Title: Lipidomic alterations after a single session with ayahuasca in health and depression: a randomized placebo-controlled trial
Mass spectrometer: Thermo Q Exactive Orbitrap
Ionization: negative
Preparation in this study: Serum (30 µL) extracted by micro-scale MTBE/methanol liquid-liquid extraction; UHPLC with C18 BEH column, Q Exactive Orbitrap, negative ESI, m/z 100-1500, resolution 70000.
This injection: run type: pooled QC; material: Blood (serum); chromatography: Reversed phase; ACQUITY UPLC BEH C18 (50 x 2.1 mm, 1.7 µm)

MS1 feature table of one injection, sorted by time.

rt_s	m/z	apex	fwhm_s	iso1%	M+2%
50	456.843	8.6e4	13	-	-
50	199.053	8.1e4	4	-	-
51	144.028	4.2e5	4	-	-
51	311.140	2.2e5	5	-	-
51	146.960	1.5e5	8	-	-
51	172.106	8.5e4	4	-	-
51	475.854	8.4e4	8	-	-
51	146.918	8.0e4	30	-	-
51	305.059	7.6e4	5	-	-
52	242.176	4.1e5	5	-	-
52	117.056	2.3e5	7	-	-
52	181.009	2.0e5	24	-	-
52	221.155	1.1e5	4	-	-
52	449.150	1.1e5	4	-	-
52	101.981	9.7e4	4	-	-
52	195.139	9.1e4	7	-	-
52	345.228	9.1e4	7	-	-
52	227.053	7.8e4	5	-	-
53	209.969	4.7e5	9	-	-
53	269.131	3.3e5	4	17	-
53	375.179	2.2e5	4	-	-
53	236.105	1.7e5	5	-	-
53	666.059	1.3e5	10	-	-
53	309.172	9.8e4	7	-	-
53	447.134	8.3e4	3	-	-
53	407.187	8.2e4	8	-	-
53	239.129	1.8e5	10	-	-
53	396.146	1.4e5	4	-	-
53	350.125	1.1e5	3	-	-
53	378.153	1.1e5	4	-	-
53	231.087	8.6e4	10	-	-
53	436.858	8.2e4	58	-	-
53	337.965	7.8e4	12	-	-
54	414.887	4.9e5	37	-	-
54	474.854	2.5e5	43	-	-
54	151.026	2.2e5	4	-	-
54	393.171	1.2e5	4	-	-
54	287.044	1.2e5	21	-	-
54	353.176	1.1e5	3	-	-
54	172.950	1.0e5	42	-	-
54	293.945	8.3e4	7	-	-
54	175.954	7.9e4	19	-	-
54	241.057	7.8e4	10	-	-
54	410.162	7.6e4	3	-	-
55	434.861	5.0e5	9	-	-
55	418.967	2.2e5	27	-	-
55	326.188	2.1e5	6	-	-
55	297.008	1.7e5	33	-	-
55	254.907	1.5e5	20	-	-
55	376.891	1.3e5	10	-	-
55	172.966	1.0e5	7	-	-
55	276.968	8.1e4	10	-	-
55	249.150	8.0e4	18	-	-
55	358.946	3.1e5	32	-	-
55	654.808	1.1e5	35	-	-
55	474.908	1.0e5	29	-	-
55	168.999	9.3e4	23	-	-
55	341.109	7.8e4	4	-	-
56	171.027	4.9e5	10	-	-
56	149.045	1.7e5	4	-	-
56	279.039	1.5e5	5	-	-
56	306.058	1.2e5	5	-	-
56	112.002	7.7e4	9	-	-
57	239.077	4.7e5	5	-	-
57	119.035	4.4e5	4	-	-
57	143.035	4.0e5	5	-	-
57	101.024	2.9e5	5	-	-
57	262.990	1.6e5	9	-	-
57	293.049	1.5e5	2	-	-
57	163.061	1.4e5	4	-	-
57	243.062	1.4e5	5	-	-
57	321.080	1.3e5	4	-	-
57	225.062	1.0e5	3	-	-
58	223.082	4.3e5	5	-	-
58	140.972	2.6e5	7	-	-
58	291.008	2.2e5	21	-	-
58	199.038	2.2e5	5	-	-
58	469.029	1.4e5	10	-	-
58	195.087	1.2e5	6	-	-
58	122.033	9.0e4	13	-	-
58	371.208	8.3e4	4	-	-
58	141.029	8.0e4	7	-	-
58	209.067	7.6e4	60	-	-
58	124.007	4.0e5	5	-	-
58	224.023	3.0e5	28	-	-
58	478.934	1.9e5	34	-	-
58	345.015	1.4e5	17	-	-
58	440.949	1.3e5	16	-	-
58	225.112	1.1e5	17	-	-
58	169.123	1.1e5	5	-	-
58	259.119	8.3e4	24	-	-
58	213.077	7.7e4	7	-	-
59	174.002	4.1e5	7	-	-
59	213.026	1.8e5	32	-	-
59	135.031	1.7e5	4	-	-
59	373.010	1.5e5	13	-	-
59	467.192	1.4e5	5	-	-
59	208.985	1.3e5	5	-	-
59	463.012	1.2e5	12	-	-
59	371.170	9.4e4	18	-	-
59	213.056	8.6e4	5	-	-
59	375.166	8.1e4	32	-	-
59	203.023	7.9e4	10	-	-
59	270.926	7.6e4	7	-	-
60	217.048	2.7e5	6	-	-
60	500.916	1.1e5	24	-	-
60	193.087	7.7e4	35	-	-
61	181.072	3.0e5	5	-	-
61	263.012	1.2e5	23	-	-
61	165.041	1.1e5	57	-	-
61	146.983	1.1e5	8	-	-
61	433.208	9.3e4	8	-	-
61	244.067	8.8e4	6	-	-
61	421.187	2.8e5	5	-	-
61	309.174	1.5e5	7	-	-
61	352.929	1.0e5	63	-	-
61	241.181	9.9e4	16	-	-
61	136.017	8.0e4	4	-	-
62	141.063	2.3e5	17	-	-
62	375.181	2.0e5	4	-	-
62	357.155	1.4e5	6	-	-
62	219.045	1.1e5	5	-	-
62	416.884	8.7e4	32	-	-
62	199.053	8.1e4	29	-	-
63	297.134	2.9e5	4	-	-
63	277.108	2.5e5	5	-	-
63	146.960	1.5e5	10	-	-
63	353.200	9.8e4	5	-	-
63	183.139	9.8e4	7	-	-
63	182.989	8.5e4	17	-	-
63	401.218	7.6e4	26	-	-
64	477.213	4.3e5	5	30	-
64	140.972	2.4e5	10	-	-
64	125.043	1.4e5	35	-	-
64	333.111	1.2e5	4	-	-
64	514.324	1.1e5	5	-	-
64	393.172	1.0e5	5	-	-
64	487.305	9.4e4	4	-	-
64	262.070	9.2e4	4	-	-
64	331.176	7.9e4	31	-	-
64	284.990	7.7e4	18	-	-
64	396.146	1.6e5	5	-	-
64	112.052	1.3e5	3	-	-
64	362.982	8.3e4	9	-	-
64	139.077	7.7e4	14	-	-
65	357.974	8.8e4	13	-	-
66	144.028	2.7e5	14	-	-
66	117.019	1.4e5	7	-	-
66	149.061	1.2e5	13	-	-
67	793.381	4.5e5	6	48	16
67	796.355	2.0e5	5	-	-
67	271.228	1.0e5	29	-	-
67	285.086	1.0e5	9	-	-
67	316.924	1.6e5	46	-	-
67	769.335	1.6e5	5	-	-
67	158.061	1.1e5	7	-	-
67	153.092	8.4e4	23	-	-
67	616.823	7.9e4	20	-	-
69	212.090	3.3e5	8	-	-
69	141.061	2.3e5	10	-	-
69	198.075	1.7e5	8	-	-
69	246.075	1.6e5	7	-	-
70	116.072	4.3e5	9	-	-
70	307.993	1.8e5	52	-	-
70	453.169	1.1e5	4	-	-
70	172.965	1.1e5	23	-	-
70	294.942	7.9e4	10	-	-
70	131.091	1.3e5	7	-	-
70	170.043	1.1e5	7	-	-
70	456.843	8.2e4	25	-	-
71	407.187	1.1e5	7	-	-
71	257.052	1.0e5	45	-	-
71	127.076	8.2e4	7	-	-
72	114.056	2.8e5	6	-	-
72	219.106	2.8e5	5	-	-
72	196.059	1.3e5	4	-	-
72	197.155	8.8e4	9	-	-
72	141.028	8.0e4	13	-	-
72	295.228	8.5e4	11	-	-
73	140.972	2.1e5	8	-	-
73	445.187	2.0e5	5	-	-
73	410.162	1.0e5	10	-	-
73	118.041	8.8e4	27	-	-
73	141.063	8.0e4	6	-	-
74	227.065	1.5e5	8	-	-
74	128.035	7.8e4	14	-	-
75	719.344	3.2e5	6	51	-
75	230.039	2.3e5	13	-	-
75	144.028	1.9e5	4	-	-
75	722.318	2.2e5	6	36	-
75	146.960	1.8e5	35	-	-
75	172.950	1.1e5	14	-	-
75	374.949	9.8e4	16	-	-
75	406.936	8.5e4	52	-	-
76	189.013	1.1e5	10	-	-
77	356.976	1.4e5	65	-	-
77	175.954	8.3e4	15	-	-
78	758.046	2.0e5	4	39	-
78	373.897	1.5e5	17	-	-
78	534.820	1.1e5	35	-	-
78	144.028	2.2e5	5	-	-
78	736.138	1.3e5	5	60	-
79	125.900	8.3e4	31	-	-
80	140.973	2.0e5	8	-	-
80	334.896	1.9e5	18	-	-
80	467.313	1.7e5	6	-	-
81	278.000	3.0e5	65	-	-
81	334.993	1.1e5	38	-	-
81	215.165	7.8e4	21	-	-
81	141.011	3.8e5	21	-	-
81	240.945	1.2e5	99	-	-
81	156.951	1.1e5	88	-	-
81	139.007	7.9e4	40	-	-
81	150.989	7.5e4	13	-	-
82	146.961	1.4e5	10	-	-
83	408.879	1.2e5	15	-	-
83	270.935	2.0e5	18	-	-
83	352.938	1.6e5	10	-	-
83	142.975	1.2e5	23	-	-
83	203.029	1.1e5	12	-	-
84	330.902	2.3e5	25	-	-
84	275.971	8.3e4	55	-	-
84	146.974	7.9e4	18	-	-
84	253.144	7.8e4	53	-	-
84	225.113	7.6e4	15	-	-
85	320.997	3.0e5	19	-	-
85	238.994	1.9e5	12	-	-
85	144.028	1.9e5	12	-	-
85	200.174	1.6e5	7	-	-
85	403.000	1.3e5	13	-	-
85	374.920	1.0e5	12	-	-
85	341.196	7.8e4	16	-	-
86	412.905	1.9e5	15	-	-
86	689.176	7.7e4	4	-	-
86	430.861	1.4e5	22	-	-
88	162.940	1.4e5	11	-	-
88	818.584	8.5e4	44	-	-
88	331.176	7.6e4	7	-	-
91	117.019	8.5e4	33	-	-
91	116.080	7.8e4	58	-	-
92	499.171	3.5e5	4	26	-
92	355.167	1.4e5	4	-	-
92	431.184	2.9e5	5	30	-
92	385.178	9.7e4	4	-	-
93	225.186	2.5e5	7	-	-
93	172.966	1.1e5	23	-	-
93	329.160	9.0e4	125	-	-
94	293.125	2.9e5	5	-	-
94	283.192	7.7e4	25	-	-
95	343.176	8.0e4	27	-	-
96	215.165	8.1e4	11	-	-
96	249.149	8.1e4	22	-	-
97	237.950	1.1e5	23	-	-
98	125.900	8.9e4	17	-	-
98	489.248	7.9e4	14	-	-
99	256.919	1.1e5	22	-	-
99	172.950	9.2e4	7	-	-
99	475.853	8.2e4	17	-	-
99	364.928	7.6e4	43	-	-
100	251.148	8.9e4	12	-	-
100	165.019	7.6e4	27	-	-
100	219.007	7.6e4	42	-	-
101	293.946	9.1e4	21	-	-
102	572.805	1.2e5	24	-	-
102	442.866	1.0e5	20	-	-
103	365.888	1.1e5	24	-	-
103	512.838	1.0e5	28	-	-
103	470.828	1.0e5	10	-	-
103	157.050	9.8e4	24	-	-
103	171.020	9.1e4	53	-	-
103	546.259	1.9e5	23	-	-
103	130.992	1.3e5	8	-	-
103	270.898	1.2e5	42	-	-
103	412.874	8.6e4	29	-	-
103	396.146	7.8e4	21	-	-
104	373.897	1.5e5	27	-	-
104	229.144	7.9e4	14	-	-
105	293.891	3.3e5	53	-	-
105	294.942	8.8e4	21	-	-
105	286.951	8.7e4	15	-	-
105	410.162	8.1e4	26	-	-
106	141.063	1.3e5	4	-	-
106	348.875	1.3e5	20	-	-
106	433.236	1.0e5	5	-	-
106	172.950	9.3e4	12	-	-
106	448.846	8.5e4	27	-	-
106	355.010	7.8e4	12	-	-
107	366.886	2.2e5	25	-	-
107	336.894	1.1e5	17	-	-
107	290.883	7.8e4	25	-	-
108	364.889	3.9e5	47	-	-
108	433.955	1.4e5	49	-	-
108	270.926	8.0e4	43	-	-
108	547.862	7.8e4	15	-	-
109	294.888	2.4e5	53	-	-
109	312.899	2.1e5	53	-	-
109	469.885	1.8e5	26	-	-
109	357.975	7.6e4	5	-	-
109	352.949	1.5e5	24	-	-
109	372.866	1.2e5	24	-	-
110	371.868	2.1e5	21	-	-
110	295.920	1.5e5	42	-	-
110	393.904	1.4e5	48	-	-
110	235.921	7.8e4	7	-	-
111	469.284	3.2e5	52	-	-
111	141.011	3.9e5	32	-	-
111	146.918	8.1e4	40	-	-
112	141.011	4.8e5	4	-	-
112	146.972	2.0e5	275	-	-
112	100.934	9.0e4	19	-	-
113	415.887	1.4e5	9	-	-
113	417.212	1.3e5	10	-	-
113	301.217	1.3e5	5	-	-
114	197.963	3.7e5	10	-	-
114	496.890	2.9e5	8	-	-
114	181.009	2.4e5	7	-	-
114	256.958	2.2e5	10	-	-
114	500.970	2.1e5	5	-	-
114	146.960	1.8e5	24	-	-
114	314.982	1.4e5	35	-	-
114	578.893	1.3e5	6	-	-
114	364.951	1.1e5	6	-	-
114	382.915	9.8e4	13	-	-
114	337.236	9.2e4	18	-	-
114	198.975	8.9e4	10	-	-
114	416.884	8.9e4	24	-	-
114	407.187	8.8e4	13	-	-
114	331.000	8.3e4	3	-	-
114	320.997	4.3e5	7	-	-
114	336.910	4.3e5	10	27	-
114	403.000	4.3e5	5	-	-
114	522.952	3.6e5	4	-	-
114	463.012	3.4e5	5	-	-
114	282.948	3.0e5	7	-	-
114	633.036	2.9e5	3	-	-
114	455.014	2.9e5	4	-	-
114	118.970	2.7e5	10	-	-
114	263.013	2.7e5	6	-	-
114	255.960	2.5e5	13	-	-
114	485.003	2.2e5	4	-	-
114	280.979	1.9e5	5	-	-
114	582.919	1.8e5	4	-	-
114	327.000	1.8e5	4	-	-
114	604.955	1.7e5	3	-	-
114	537.016	1.4e5	4	-	-
114	427.018	1.4e5	5	-	-
114	545.015	1.3e5	4	-	-
114	444.984	1.3e5	4	-	-
114	194.989	1.3e5	5	-	-
114	183.005	1.2e5	7	-	-
114	410.987	1.0e5	3	-	-
114	560.937	1.0e5	4	-	-
114	114.936	9.2e4	36	-	-
114	172.106	8.9e4	40	-	-
114	374.920	8.0e4	10	-	-
115	500.916	4.0e5	5	26	-
115	478.934	3.5e5	7	27	-
115	127.996	3.5e5	6	-	-
115	362.982	2.4e5	5	-	-
115	168.002	1.5e5	4	-	-
115	440.894	1.3e5	3	-	-
115	145.087	8.2e4	46	-	-
115	401.218	7.7e4	29	-	-
116	200.945	4.7e5	9	-	-
116	148.970	3.4e5	268	-	-
116	396.876	1.7e5	19	-	-
116	322.948	8.3e4	5	-	-
117	194.940	2.3e5	10	-	-
117	230.028	2.2e5	10	-	-
117	556.856	1.9e5	9	-	-
117	174.002	1.4e5	7	-	-
117	344.930	1.0e5	7	-	-
117	284.990	9.7e4	16	-	-
117	144.028	3.0e5	10	-	-
117	398.927	8.1e4	13	-	-
118	467.312	1.8e5	8	-	-
118	231.175	7.9e4	4	-	-
119	125.900	7.8e4	27	-	-
120	146.960	1.8e5	7	-	-
121	172.950	1.0e5	16	-	-
121	131.061	8.2e4	38	-	-
123	334.993	1.2e5	51	-	-
123	247.170	8.8e4	5	-	-
125	139.007	7.6e4	9	-	-
127	169.936	7.5e4	24	-	-
128	146.960	1.5e5	14	-	-
128	309.205	1.6e5	6	-	-
129	323.190	1.1e5	6	-	-
129	131.035	7.9e4	70	-	-
130	300.912	1.1e5	80	-	-
131	332.884	1.5e5	64	-	-
131	328.236	2.0e5	4	-	-
131	172.965	1.0e5	27	-	-
133	275.971	7.7e4	18	-	-
134	374.949	7.8e4	21	-	-
134	187.134	1.0e5	45	-	-
134	301.165	7.6e4	50	-	-
135	330.956	1.6e5	76	-	-
136	352.949	1.6e5	77	-	-
136	430.861	1.3e5	10	-	-
